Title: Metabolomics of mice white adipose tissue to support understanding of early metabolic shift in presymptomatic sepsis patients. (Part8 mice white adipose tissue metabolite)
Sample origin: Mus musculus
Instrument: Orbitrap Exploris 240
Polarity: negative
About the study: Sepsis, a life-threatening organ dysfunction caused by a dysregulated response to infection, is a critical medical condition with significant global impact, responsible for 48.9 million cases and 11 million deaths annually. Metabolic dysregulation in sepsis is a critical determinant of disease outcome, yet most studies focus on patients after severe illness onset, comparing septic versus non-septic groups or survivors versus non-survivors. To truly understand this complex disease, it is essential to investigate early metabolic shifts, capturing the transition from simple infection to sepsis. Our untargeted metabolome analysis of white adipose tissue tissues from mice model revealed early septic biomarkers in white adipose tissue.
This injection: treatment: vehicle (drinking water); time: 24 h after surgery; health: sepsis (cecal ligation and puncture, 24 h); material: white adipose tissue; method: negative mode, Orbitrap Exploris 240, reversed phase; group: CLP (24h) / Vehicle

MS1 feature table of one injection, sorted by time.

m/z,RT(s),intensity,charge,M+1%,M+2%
657.717,207,3.3e4,-,-,-
654.720,207,3.1e4,-,-,-
133.907,207,1.0e5,-,-,-
102.933,210,8.3e4,-,-,-
216.870,210,4.5e4,-,-,-
143.884,211,1.0e5,-,-,-
500.785,211,4.8e4,-,-,-
189.871,211,1.7e5,-,-,-
123.878,211,1.2e5,-,-,-
85.947,211,9.9e4,-,-,-
119.908,211,8.5e4,-,-,-
283.856,211,7.2e4,-,-,-
134.895,211,4.0e4,-,-,-
130.936,211,3.7e4,-,-,-
217.871,212,3.1e4,-,-,-
265.890,214,9.0e4,-,-,-
102.934,214,7.6e4,-,-,-
240.872,214,5.1e4,-,-,-
484.790,218,3.8e4,-,-,-
611.718,218,3.7e4,1,39,50
134.047,220,4.1e4,-,-,-
119.908,222,7.3e4,-,-,-
303.913,224,8.8e4,-,-,-
122.000,224,3.6e4,-,-,-
301.915,224,3.3e4,-,-,-
311.944,225,6.0e4,-,-,-
166.013,225,5.0e4,-,-,-
335.050,225,3.4e4,-,-,-
312.952,225,3.3e4,-,-,-
264.920,226,5.0e4,-,-,-
145.941,228,5.3e4,-,-,-
482.790,228,3.6e4,1,50,-
275.010,229,4.1e4,-,-,-
195.907,229,4.5e4,-,-,-
455.787,231,3.6e4,-,-,-
101.934,231,3.2e4,-,-,-
252.916,236,8.7e4,-,-,-
216.871,236,3.2e4,-,-,-
656.715,236,1.2e5,-,-,-
352.853,236,8.3e4,-,-,-
155.910,236,7.2e4,-,-,-
498.785,236,5.6e4,-,-,-
496.790,236,5.3e4,-,-,-
309.856,236,5.0e4,-,-,-
123.902,237,1.9e5,-,-,-
153.913,237,1.7e5,-,-,-
179.936,237,1.6e5,-,-,-
465.787,237,1.3e5,-,-,-
133.907,237,1.2e5,-,-,-
248.904,237,9.2e4,-,-,-
275.919,237,8.5e4,-,-,-
220.909,237,6.7e4,-,-,-
455.758,237,3.6e4,-,-,-
320.864,237,3.3e4,-,-,-
161.926,237,3.1e4,-,-,-
203.889,239,4.3e4,-,-,-
277.928,239,4.1e4,-,-,-
265.015,239,1.3e5,-,-,-
189.040,239,1.0e5,-,-,-
267.012,239,8.9e4,-,-,-
302.989,239,6.0e4,-,-,-
157.931,239,4.2e4,-,-,-
393.202,239,3.7e4,-,-,-
126.881,240,1.8e5,-,-,-
294.088,240,1.7e5,1,11,-
448.212,240,1.3e5,1,19,-
378.229,240,1.2e5,1,17,-
128.878,240,1.2e5,-,-,-
278.049,240,1.1e5,-,-,-
475.377,240,9.4e4,1,25,-
432.011,240,9.3e4,-,-,-
266.023,240,9.2e4,-,-,-
416.201,240,5.8e4,-,-,-
397.276,240,5.7e4,-,-,-
339.838,240,5.2e4,-,-,-
354.067,240,4.8e4,-,-,-
189.858,240,4.8e4,-,-,-
87.925,240,4.7e4,-,-,-
233.051,240,4.6e4,-,-,-
527.163,240,4.5e4,-,-,-
92.920,240,4.4e4,-,-,-
398.005,240,4.4e4,-,-,-
89.941,240,3.7e4,-,-,-
434.011,240,3.5e4,-,-,-
258.085,240,3.3e4,-,-,-
638.309,240,3.2e4,-,-,-
140.150,240,3.2e4,-,-,-
370.196,241,2.0e5,1,16,33
231.054,241,1.4e5,-,-,-
277.041,241,1.4e5,-,-,-
283.077,241,1.3e5,-,-,-
520.376,241,1.3e5,-,-,-
335.229,241,8.0e4,-,-,-
424.235,241,7.6e4,-,-,-
702.097,241,7.0e4,1,33,-
240.076,241,6.9e4,-,-,-
326.206,241,5.7e4,-,-,-
344.039,241,5.3e4,-,-,-
268.020,241,5.2e4,-,-,-
230.047,241,4.6e4,-,-,-
